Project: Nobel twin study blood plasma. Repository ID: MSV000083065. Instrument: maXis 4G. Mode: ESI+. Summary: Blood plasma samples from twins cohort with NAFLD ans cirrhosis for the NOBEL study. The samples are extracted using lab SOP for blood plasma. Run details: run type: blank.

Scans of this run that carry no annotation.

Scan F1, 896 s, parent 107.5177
77.9996 (30)
80.0490 (7)
84.0142 (12)
86.0080 (42)
87.0049 (49)
88.0045 (16)
88.9320 (100)
89.9404 (25)
95.0110 (36)
96.0111 (22)
96.0328 (11)
97.0215 (17)
99.0309 (10)
104.0396 (18)
105.0163 (16)
105.0390 (11)

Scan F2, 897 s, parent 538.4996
103.0258 (9)
115.9602 (14)
159.9736 (10)
186.9223 (9)
246.8574 (10)
302.0100 (9)
352.9875 (9)
355.0745 (9)
431.9477 (9)
433.9438 (13)
459.2232 (11)
473.7712 (15)
478.8076 (9)
480.4878 (12)
481.5512 (10)
481.8193 (9)
489.4872 (9)
498.4971 (19)
500.9853 (16)
502.8118 (14)
507.4908 (24)
509.9458 (10)
510.0004 (59)
510.5024 (36)
516.3614 (9)
518.1999 (11)
519.0048 (100)
538.5040 (22)

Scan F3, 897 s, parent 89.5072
77.9994 (26)
79.0178 (8)
81.9376 (2)
82.9448 (2)
82.9968 (12)
86.0067 (11)
87.0041 (100)
88.0030 (5)

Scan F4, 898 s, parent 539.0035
95.0113 (16)
200.8681 (7)
371.8532 (7)
389.7910 (6)
395.4830 (9)
433.9471 (8)
435.7031 (7)
451.9865 (7)
453.9460 (8)
469.7411 (6)
473.7144 (6)
480.4848 (11)
484.5175 (7)
485.3391 (7)
498.4936 (26)
501.0000 (10)
501.9712 (10)
507.4923 (14)
509.9979 (100)
510.2086 (9)
510.5094 (25)
511.4916 (8)
519.0050 (76)
519.5092 (35)
526.9463 (9)
527.0140 (12)
528.0165 (8)
537.1722 (7)

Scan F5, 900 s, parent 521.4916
149.0484 (12)
236.9617 (14)
315.8398 (14)
319.9003 (14)
363.7791 (13)
370.2393 (19)
421.0342 (13)
425.2928 (13)
438.7919 (13)
447.3194 (13)
454.9497 (18)
457.7681 (16)
467.2560 (14)
479.8582 (13)
480.4817 (39)
481.1469 (13)
489.4955 (23)
498.5005 (68)
498.6753 (28)
500.9891 (24)
507.4978 (74)
509.8913 (14)
510.0036 (100)
510.0856 (14)
510.9948 (13)
512.8218 (14)
516.5038 (24)
519.0076 (22)

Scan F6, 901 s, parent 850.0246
92.0370 (3)
175.9883 (8)
206.0119 (3)
236.9633 (5)
245.9388 (6)
299.9305 (8)
319.9349 (9)
356.9473 (3)
359.9464 (3)
411.9409 (3)
431.9475 (8)
451.9562 (5)
452.9468 (3)
471.9578 (3)
543.9625 (11)
563.9760 (7)
564.9860 (4)
655.9769 (3)
675.9843 (18)
677.9765 (5)
693.9927 (8)
695.9857 (4)
723.1389 (3)
790.9934 (4)
808.0026 (100)
809.0029 (19)
810.0152 (6)
816.8465 (3)
